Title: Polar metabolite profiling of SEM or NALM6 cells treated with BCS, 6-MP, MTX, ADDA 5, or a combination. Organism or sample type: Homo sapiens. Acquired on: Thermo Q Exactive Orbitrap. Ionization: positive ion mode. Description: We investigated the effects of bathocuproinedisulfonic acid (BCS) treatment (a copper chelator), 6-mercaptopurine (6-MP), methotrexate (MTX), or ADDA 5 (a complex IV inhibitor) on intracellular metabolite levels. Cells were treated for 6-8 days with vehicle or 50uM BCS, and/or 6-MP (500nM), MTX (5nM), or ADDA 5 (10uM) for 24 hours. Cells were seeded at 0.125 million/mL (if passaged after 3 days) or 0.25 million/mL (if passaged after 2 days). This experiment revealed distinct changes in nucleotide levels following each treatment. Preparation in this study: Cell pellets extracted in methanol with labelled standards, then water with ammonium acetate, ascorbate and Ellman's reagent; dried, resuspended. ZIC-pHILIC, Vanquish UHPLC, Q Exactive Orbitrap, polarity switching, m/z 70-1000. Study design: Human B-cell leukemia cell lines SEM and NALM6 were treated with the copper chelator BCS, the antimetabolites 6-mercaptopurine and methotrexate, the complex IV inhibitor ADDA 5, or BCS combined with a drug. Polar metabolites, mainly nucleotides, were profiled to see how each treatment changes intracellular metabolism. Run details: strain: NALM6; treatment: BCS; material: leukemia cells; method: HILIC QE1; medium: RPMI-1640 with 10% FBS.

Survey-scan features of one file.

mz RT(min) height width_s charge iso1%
359.069 9.99 1.6e5 13 - -
376.098 9.99 1.2e5 19 - -
411.124 9.99 8.2e4 15 - -
126.087 9.99 7.4e4 21 - -
564.133 9.99 6.5e4 24 - -
338.090 9.99 6.2e4 29 - -
436.108 9.99 4.6e4 13 - -
304.066 10.01 6.5e5 15 - -
308.097 10.01 4.1e5 23 - -
274.055 10.01 2.3e5 24 - -
282.082 10.01 1.9e5 23 - -
366.103 10.01 1.8e5 18 - -
437.091 10.01 1.8e5 37 - -
286.055 10.01 1.1e5 16 - -
337.030 10.01 8.4e4 15 - -
135.101 10.01 8.2e4 114 - -
297.100 10.01 7.6e4 10 - -
376.087 10.01 7.6e4 16 - -
406.097 10.01 7.3e4 72 - -
410.122 10.01 7.1e4 8 - -
175.071 10.01 6.6e4 34 - -
330.336 10.01 6.4e4 16 - -
340.114 10.01 6.0e4 23 - -
288.082 10.01 5.8e4 19 - -
517.129 10.01 5.7e4 13 - -
442.063 10.07 3.6e5 21 - -
336.103 10.07 1.7e5 23 - -
330.045 10.07 7.7e4 11 - -
405.009 10.09 3.7e5 18 - -
561.921 10.09 3.3e5 16 - -
231.011 10.09 3.2e5 16 - -
277.066 10.09 3.0e5 18 - -
303.047 10.09 2.6e5 21 - -
476.033 10.09 2.5e5 13 - -
320.061 10.09 2.2e5 92 - -
226.055 10.09 2.1e5 13 - -
563.922 10.09 1.8e5 16 1 59
584.088 10.09 1.5e5 19 - -
252.071 10.09 1.4e5 21 - -
461.103 10.09 1.2e5 16 - -
212.066 10.09 1.1e5 34 - -
479.114 10.09 1.1e5 15 - -
409.108 10.09 8.4e4 41 - -
180.050 10.09 8.1e4 19 - -
188.055 10.09 7.0e4 13 - -
161.071 10.09 5.7e4 111 - -
200.040 10.09 5.2e4 11 - -
333.092 10.12 4.8e5 15 1 15
602.948 10.12 2.5e5 16 - -
165.051 10.12 1.7e5 15 - -
523.997 10.12 1.3e5 16 - -
422.035 10.12 1.2e5 23 - -
454.997 10.12 8.8e4 11 - -
526.013 10.12 7.6e4 21 - -
216.017 10.12 7.5e4 13 - -
452.103 10.12 7.3e4 68 - -
627.948 10.12 7.1e4 10 - -
115.123 10.12 6.2e4 101 - -
213.159 10.12 6.0e4 82 - -
289.055 10.12 6.0e4 47 - -
257.044 10.12 5.7e4 11 - -
312.092 10.12 5.6e4 18 - -
570.998 10.15 5.5e5 15 1 30
737.993 10.15 3.1e5 13 1 34
547.151 10.15 1.4e5 13 - -
407.129 10.15 8.5e4 21 - -
276.195 10.15 5.8e4 23 - -
216.050 10.15 4.2e4 10 - -
348.070 10.18 6.0e5 24 - -
529.970 10.18 5.7e5 15 1 29
317.061 10.18 2.4e5 13 - -
137.065 10.18 1.7e5 26 - -
589.009 10.18 1.4e5 15 - -
753.971 10.18 8.3e4 15 - -
586.975 10.18 6.9e4 8 - -
124.098 10.18 6.3e4 39 - -
605.946 10.18 6.0e4 8 - -
315.082 10.18 4.6e4 13 - -
152.056 10.20 1.4e5 18 - -
545.959 10.20 9.8e4 23 - -
508.041 10.20 9.6e4 16 - -
507.963 10.20 8.4e4 11 - -
350.157 10.20 7.8e4 54 - -
311.054 10.20 7.7e4 18 - -
281.098 10.20 7.4e4 19 - -
525.029 10.20 6.8e4 18 - -
154.061 10.20 6.2e4 106 - -
181.990 10.20 6.2e4 62 - -
239.012 10.20 5.3e4 31 - -
786.599 10.20 4.9e4 15 - -
353.019 10.20 4.8e4 10 - -
463.119 10.20 4.7e4 10 - -
529.986 10.23 8.5e5 26 - -
428.036 10.23 8.3e5 24 - -
364.065 10.23 4.9e5 15 - -
139.017 10.23 1.7e5 29 - -
308.063 10.23 1.4e5 28 - -
180.044 10.23 1.3e5 39 - -
355.098 10.23 9.5e4 31 - -
567.969 10.23 8.9e4 23 - -
174.127 10.23 8.5e4 111 - -
537.191 10.23 6.7e4 59 - -
137.059 10.23 6.5e4 11 - -
393.113 10.23 6.5e4 10 - -
431.092 10.23 5.9e4 26 - -
335.071 10.26 1.8e5 18 - -
746.097 10.26 1.6e5 16 - -
207.061 10.26 1.2e5 67 - -
160.097 10.26 6.7e4 26 - -
128.070 10.26 6.5e4 72 - -
205.060 10.26 6.3e4 13 - -
206.044 10.26 6.1e4 32 - -
143.081 10.26 5.8e4 18 - -
272.076 10.26 5.6e4 21 - -
381.170 10.26 5.5e4 31 - -
97.991 10.26 5.3e4 11 - -
118.065 10.26 4.9e4 19 - -
88.039 10.31 8.1e5 11 - -
116.034 10.31 4.2e5 13 - -
353.093 10.31 2.3e5 10 - -
74.023 10.31 1.9e5 11 - -
706.015 10.31 1.7e5 11 - -
131.045 10.31 1.7e5 11 - -
215.006 10.31 1.4e5 13 - -
429.039 10.31 1.4e5 26 - -
530.988 10.31 1.0e5 23 - -
333.057 10.31 8.4e4 11 - -
433.330 10.31 7.3e4 119 - -
168.029 10.31 6.9e4 31 - -
415.008 10.31 6.5e4 33 - -
394.109 10.31 6.5e4 20 - -
176.082 10.31 6.4e4 13 - -
173.055 10.31 5.6e4 24 - -
192.076 10.31 5.5e4 72 - -
113.042 10.31 5.1e4 29 - -
447.018 10.31 4.6e4 13 - -
359.069 10.34 1.5e5 16 - -
370.097 10.34 1.3e5 50 - -
221.014 10.34 1.0e5 15 - -
157.060 10.34 9.3e4 15 - -
200.066 10.34 6.8e4 10 - -
450.018 10.34 5.9e4 29 - -
164.128 10.34 5.0e4 29 - -
125.084 10.36 6.7e5 16 - -
247.056 10.36 5.2e5 15 - -
391.043 10.36 2.5e5 13 - -
251.087 10.36 1.6e5 33 - -
334.087 10.36 8.0e4 21 - -
548.228 10.36 7.6e4 96 - -
375.075 10.36 7.3e4 8 - -
116.107 10.36 6.0e4 96 - -
276.195 10.36 5.9e4 80 - -
96.044 10.36 5.5e4 74 - -
141.029 10.36 5.1e4 28 - -
195.135 10.36 4.1e4 8 - -
445.177 10.36 4.0e4 15 - -
382.109 10.39 6.1e4 31 - -
367.005 10.39 5.8e4 77 - -
467.114 10.39 4.4e4 16 - -
136.075 10.39 3.9e4 13 - -
375.114 10.42 7.4e5 15 1 13
470.080 10.42 1.3e5 13 - -
569.009 10.42 9.0e4 39 - -
234.097 10.42 5.0e4 21 - -
243.049 10.45 5.4e4 10 - -
277.102 10.47 5.6e5 15 1 11
365.069 10.47 1.4e5 20 - -
360.113 10.47 1.2e5 13 - -
307.066 10.47 8.1e4 13 - -
243.073 10.47 6.9e4 28 - -
150.127 10.47 5.8e4 101 - -
618.198 10.47 5.4e4 13 - -
262.055 10.47 4.3e4 8 - -
196.982 10.47 4.0e4 16 - -
348.055 10.50 4.3e4 15 - -
470.114 10.53 1.1e5 21 - -
617.948 10.53 9.2e4 23 - -
495.109 10.53 8.5e4 28 - -
124.076 10.53 5.5e4 38 - -
513.119 10.56 7.9e4 39 - -
125.084 10.58 6.8e5 31 - -
124.083 10.58 5.0e5 21 - -
351.103 10.58 1.7e5 20 - -
183.040 10.58 1.2e5 20 - -
441.079 10.58 1.1e5 31 - -
433.108 10.58 8.0e4 29 - -
379.098 10.58 7.6e4 33 - -
151.050 10.58 6.8e4 46 - -
388.048 10.58 6.3e4 20 - -
396.998 10.58 5.7e4 23 - -
238.089 10.58 5.4e4 23 - -
205.060 10.58 4.6e4 11 - -
158.117 10.58 4.6e4 10 - -
174.076 10.58 4.2e4 16 - -
482.996 10.58 4.2e4 13 - -
251.027 10.61 1.9e5 15 - -
451.119 10.64 5.6e5 21 1 18
290.145 10.64 1.3e5 15 - -
484.276 10.64 1.1e5 23 - -
452.246 10.64 5.3e4 90 - -
171.040 10.64 5.2e4 64 - -
484.129 10.64 5.2e4 13 - -
162.039 10.64 4.6e4 36 - -
446.034 10.64 4.4e4 16 - -
206.055 10.64 4.3e4 10 - -
374.362 10.64 3.9e4 13 - -
445.382 10.64 3.9e4 23 - -
190.034 10.66 4.6e5 31 - -
181.008 10.66 3.0e5 21 - -
230.027 10.66 2.5e5 24 - -
118.079 10.66 2.3e5 47 - -
147.028 10.66 1.8e5 31 - -
178.050 10.66 1.3e5 69 - -
246.001 10.66 8.5e4 23 - -
289.066 10.66 7.8e4 42 - -
154.097 10.66 6.9e4 80 - -
249.071 10.66 6.7e4 20 - -
329.045 10.66 6.2e4 24 - -
522.251 10.66 5.7e4 91 - -
342.081 10.66 5.6e4 21 - -
194.044 10.66 5.3e4 31 - -
306.081 10.66 5.0e4 23 - -
144.029 10.66 4.8e4 24 - -
344.060 10.66 4.7e4 13 - -
188.175 10.66 4.6e4 23 - -
281.098 10.66 4.5e4 15 - -
274.055 10.66 4.5e4 28 - -
260.185 10.66 4.3e4 15 - -
137.059 10.66 3.9e4 20 - -
347.072 10.69 8.3e5 18 - -
208.045 10.69 3.4e5 34 - -
206.113 10.69 3.0e5 33 - -
242.641 10.69 3.0e5 20 2 37
189.050 10.69 1.3e5 31 - -
156.029 10.69 1.1e5 70 - -
361.087 10.69 8.5e4 33 - -
125.092 10.69 7.0e4 18 - -
387.064 10.69 6.5e4 39 - -
337.031 10.69 5.7e4 33 - -
75.100 10.69 5.5e4 46 - -
275.050 10.69 5.4e4 11 - -
178.159 10.69 4.7e4 23 - -
163.111 10.69 3.8e4 16 - -
142.122 10.69 3.5e4 20 - -
346.087 10.72 4.6e5 13 1 14
474.084 10.72 8.3e4 23 - -
267.118 10.72 7.6e4 26 - -
72.081 10.72 6.4e4 106 - -
176.139 10.72 6.1e4 21 - -
410.092 10.72 5.8e4 18 - -
112.087 10.72 5.7e4 59 - -
237.196 10.72 5.7e4 23 - -
437.104 10.72 5.6e4 16 - -
345.056 10.72 5.5e4 18 - -
404.024 10.72 5.1e4 13 - -
143.154 10.72 5.1e4 7 - -
305.141 10.72 4.9e4 16 - -
525.280 10.72 4.8e4 28 - -
521.196 10.72 4.7e4 16 - -
376.098 10.72 4.5e4 13 - -
786.598 10.72 4.4e4 21 - -
432.076 10.72 4.3e4 11 - -
309.227 10.72 4.0e4 88 - -
273.071 10.72 3.8e4 11 - -
216.050 10.75 3.5e5 13 - -
444.078 10.75 9.3e4 13 - -
363.066 10.75 8.9e4 16 - -
434.092 10.75 8.0e4 26 - -
618.198 10.75 7.7e4 24 - -
206.077 10.75 7.2e4 23 - -
268.066 10.75 6.9e4 31 - -
186.039 10.75 4.9e4 41 - -
95.060 10.77 2.0e5 57 - -
260.040 10.77 2.0e5 13 - -
448.120 10.77 1.4e5 16 - -
549.167 10.77 1.2e5 20 - -
618.072 10.77 1.1e5 23 - -
469.130 10.77 1.1e5 18 - -
383.092 10.77 1.1e5 50 - -
443.094 10.77 1.1e5 15 - -
336.092 10.77 8.9e4 24 - -
177.087 10.77 5.6e4 36 - -
356.167 10.77 5.5e4 74 - -
426.068 10.77 5.5e4 10 - -
497.124 10.77 4.6e4 10 - -
286.139 10.77 4.3e4 13 - -
249.108 10.77 3.6e4 20 - -
188.128 10.77 3.5e4 20 - -
236.124 10.80 7.7e5 21 - -
365.082 10.80 5.8e5 23 1 12
344.108 10.80 5.4e5 16 1 16
537.037 10.80 3.6e5 24 1 27
377.082 10.80 2.3e5 16 - -
598.000 10.80 1.9e5 23 - -
319.077 10.80 1.6e5 20 - -
386.080 10.80 1.4e5 20 - -
211.018 10.80 1.3e5 21 - -
314.107 10.80 1.2e5 23 - -
110.071 10.80 9.8e4 33 - -
238.038 10.80 8.5e4 16 - -
255.008 10.80 8.1e4 15 - -
457.072 10.80 6.7e4 24 - -
437.091 10.80 6.6e4 23 - -
214.180 10.80 6.4e4 16 - -
445.039 10.80 5.7e4 11 - -
354.102 10.80 5.4e4 20 - -
288.071 10.80 4.8e4 13 - -
165.029 10.80 4.5e4 18 - -
133.079 10.80 4.0e4 15 - -
446.093 10.83 2.0e5 11 - -
172.024 10.83 1.7e5 69 - -
320.108 10.83 1.1e5 23 - -
360.053 10.83 9.1e4 33 - -
302.098 10.83 7.3e4 18 - -
451.050 10.83 5.9e4 8 - -
193.008 10.83 5.6e4 21 - -
445.097 10.83 4.9e4 10 - -
212.066 10.83 4.5e4 16 - -
230.113 10.83 3.9e4 8 - -
336.103 10.83 3.8e4 13 - -
247.056 10.85 7.3e5 20 1 10
225.071 10.85 3.7e5 31 - -
139.988 10.85 2.2e5 15 - -
174.997 10.85 1.7e5 29 - -
181.014 10.85 1.5e5 18 - -
141.983 10.85 1.0e5 8 - -
124.124 10.85 9.8e4 44 - -
124.051 10.85 8.4e4 20 - -
477.001 10.85 6.8e4 11 - -
301.066 10.85 5.9e4 28 - -
209.055 10.85 5.0e4 16 - -
355.098 10.85 4.6e4 18 - -
269.037 10.85 4.5e4 26 - -
307.991 10.85 4.3e4 11 - -
156.990 10.88 6.5e5 18 - -
154.990 10.88 5.8e5 21 - -
244.045 10.88 2.5e5 11 - -
198.017 10.88 2.4e5 16 - -
338.071 10.88 1.9e5 20 - -
240.050 10.88 1.8e5 13 - -
196.016 10.88 1.7e5 23 - -
231.061 10.88 1.6e5 28 - -
157.988 10.88 1.4e5 20 - -
197.001 10.88 7.8e4 20 - -
415.008 10.88 7.4e4 26 - -
237.127 10.88 7.3e4 24 - -
349.017 10.88 6.5e4 13 - -
255.977 10.88 5.4e4 11 - -
301.991 10.88 4.6e4 11 - -
205.060 10.88 4.1e4 77 - -
117.959 10.88 4.0e4 15 - -
307.077 10.91 7.2e5 18 - -
124.082 10.91 4.4e5 20 - -
228.975 10.91 2.7e5 20 - -
158.986 10.91 2.4e5 20 - -
270.001 10.91 2.3e5 20 - -
199.015 10.91 1.4e5 18 - -
230.970 10.91 1.1e5 20 - -
115.964 10.91 1.1e5 20 - -
113.963 10.91 9.6e4 20 - -
706.368 10.91 9.1e4 20 - -
200.012 10.91 8.7e4 18 - -
617.822 10.91 8.2e4 23 - -
599.002 10.91 5.6e4 23 - -
160.983 10.91 3.9e4 15 - -
323.015 10.91 3.7e4 74 - -
164.067 10.94 2.1e5 23 - -
169.977 10.94 1.1e5 23 - -
195.025 10.94 9.8e4 16 - -
617.947 10.94 9.8e4 11 - -
263.050 10.94 4.7e4 16 - -
395.093 10.94 4.3e4 8 - -
705.939 10.96 8.1e4 41 - -
211.002 10.96 5.9e4 20 - -
152.995 10.96 4.1e4 10 - -
226.974 10.99 1.9e5 20 - -
709.790 10.99 1.8e5 8 - -
366.066 10.99 1.8e5 23 - -
123.040 10.99 1.6e5 21 - -
199.107 10.99 1.3e5 88 - -
519.260 10.99 1.1e5 77 - -
621.442 10.99 1.0e5 8 - -
271.997 10.99 1.0e5 13 - -
621.193 10.99 8.2e4 7 - -
308.080 10.99 7.8e4 15 - -
229.973 10.99 6.9e4 15 - -
467.114 10.99 6.6e4 44 - -
436.222 10.99 6.6e4 92 - -
525.280 10.99 6.2e4 56 - -
380.093 10.99 5.3e4 20 - -
680.479 10.99 5.1e4 8 - -
188.055 10.99 5.0e4 39 - -
537.191 10.99 4.9e4 29 - -
170.081 10.99 4.9e4 36 - -
330.336 10.99 4.8e4 41 - -
234.148 10.99 4.8e4 57 - -
143.081 10.99 4.7e4 64 - -
313.118 10.99 3.8e4 15 - -
141.051 10.99 3.6e4 11 - -
590.089 11.02 1.3e5 15 - -
